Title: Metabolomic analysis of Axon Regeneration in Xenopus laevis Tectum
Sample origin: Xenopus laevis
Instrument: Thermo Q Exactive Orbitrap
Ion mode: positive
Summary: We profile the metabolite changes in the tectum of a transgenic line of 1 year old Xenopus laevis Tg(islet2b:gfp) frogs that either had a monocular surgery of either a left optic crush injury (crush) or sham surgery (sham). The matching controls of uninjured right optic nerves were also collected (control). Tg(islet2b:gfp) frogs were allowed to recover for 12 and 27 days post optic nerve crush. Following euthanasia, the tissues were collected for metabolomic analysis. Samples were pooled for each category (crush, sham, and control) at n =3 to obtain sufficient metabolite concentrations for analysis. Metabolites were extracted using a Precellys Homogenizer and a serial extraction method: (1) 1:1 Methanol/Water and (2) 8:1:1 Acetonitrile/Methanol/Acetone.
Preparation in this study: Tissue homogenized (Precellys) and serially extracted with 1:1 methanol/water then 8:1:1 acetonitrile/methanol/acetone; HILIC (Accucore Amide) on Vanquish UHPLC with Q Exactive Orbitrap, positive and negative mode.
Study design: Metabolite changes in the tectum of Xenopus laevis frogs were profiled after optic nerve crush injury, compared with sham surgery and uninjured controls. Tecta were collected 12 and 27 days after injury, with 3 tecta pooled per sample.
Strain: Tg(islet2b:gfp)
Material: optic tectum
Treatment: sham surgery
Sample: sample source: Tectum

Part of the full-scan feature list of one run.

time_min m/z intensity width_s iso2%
13.65 472.362 2.0e5 6 -
13.65 242.925 2.0e5 5 -
13.65 516.388 2.0e5 4 -
13.65 169.170 2.0e5 8 -
13.65 389.177 2.0e5 6 -
13.65 103.131 2.0e5 7 -
13.65 541.260 2.0e5 5 -
13.65 388.253 2.0e5 4 -
13.65 233.078 2.0e5 4 -
13.65 437.235 1.9e5 4 -
13.65 193.181 1.9e5 6 -
13.65 120.081 1.8e5 8 -
13.65 169.133 1.8e5 8 -
13.65 294.938 1.8e5 5 -
13.65 144.138 1.8e5 4 -
13.65 128.143 1.7e5 4 -
13.65 497.234 1.7e5 5 -
13.65 228.232 1.7e5 4 -
13.65 183.149 1.7e5 4 -
13.65 155.154 1.7e5 7 -
13.65 326.377 1.7e5 7 -
13.65 127.123 1.6e5 6 -
13.65 669.417 1.6e5 3 -
13.65 316.320 1.6e5 7 -
13.65 188.164 1.6e5 4 -
13.65 465.260 1.6e5 9 -
13.65 90.092 1.6e5 8 -
13.65 200.200 1.5e5 4 -
13.65 356.315 1.5e5 9 -
13.65 391.192 1.5e5 9 -
13.65 196.144 1.5e5 8 -
13.65 165.138 1.5e5 7 -
13.65 174.148 1.5e5 13 -
13.65 270.315 1.5e5 6 -
13.65 271.151 1.5e5 4 -
13.65 136.112 1.5e5 7 -
13.65 320.294 1.5e5 8 -
13.65 560.414 1.4e5 7 -
13.65 444.330 1.4e5 4 -
13.65 511.084 1.4e5 5 -
13.65 425.286 1.4e5 7 -
13.65 178.122 1.3e5 7 -
13.65 372.258 1.3e5 8 -
13.65 242.247 1.3e5 7 -
13.65 181.133 1.3e5 6 -
13.65 587.273 1.3e5 3 -
13.65 753.517 1.3e5 12 -
13.65 342.101 1.2e5 8 -
13.65 176.143 1.2e5 6 -
13.65 130.122 1.2e5 8 -
13.65 117.102 1.2e5 6 -
13.65 214.180 1.2e5 6 -
13.65 216.195 1.2e5 9 -
13.65 129.138 1.1e5 8 -
13.65 207.206 1.1e5 6 -
13.65 354.284 1.1e5 7 -
13.65 243.183 1.1e5 5 -
13.65 214.216 1.1e5 8 -
13.65 164.143 1.1e5 10 -
13.65 817.468 1.1e5 8 -
13.65 326.252 1.1e5 4 -
13.65 134.096 1.0e5 6 -
13.65 138.068 1.0e5 5 -
13.65 123.092 9.7e4 6 -
13.65 520.331 9.4e4 8 -
13.65 233.201 9.4e4 8 -
13.65 174.185 9.3e4 7 -
13.65 148.133 9.2e4 8 -
13.65 87.715 9.2e4 8 -
13.65 370.367 9.1e4 6 -
13.65 140.068 9.1e4 3 -
13.65 124.076 9.1e4 9 -
13.65 156.042 8.5e4 4 -
13.65 143.118 7.9e4 6 -
13.65 184.112 7.6e4 8 -
13.65 141.102 7.5e4 7 -
13.65 157.170 7.4e4 6 -
13.65 713.442 7.4e4 6 -
13.65 389.250 7.3e4 7 -
13.81 313.198 7.7e5 4 -
13.81 353.144 7.4e5 4 -
13.81 296.294 7.0e5 4 -
13.81 105.042 6.8e5 4 -
13.81 125.107 6.8e5 4 -
13.81 360.361 6.7e5 4 -
13.81 215.125 6.6e5 4 -
13.81 217.104 6.5e5 4 -
13.81 116.107 6.1e5 4 -
13.81 153.138 6.0e5 4 -
13.81 130.159 5.6e5 4 -
13.81 111.092 5.1e5 4 -
13.81 139.123 5.1e5 4 -
13.81 119.118 5.0e5 4 -
13.81 296.242 4.8e5 4 -
13.81 155.144 4.8e5 4 -
13.81 312.289 4.7e5 4 -
13.81 196.206 4.1e5 4 -
13.81 277.113 4.0e5 4 -
13.81 597.338 4.0e5 4 -
13.81 88.112 3.7e5 4 -
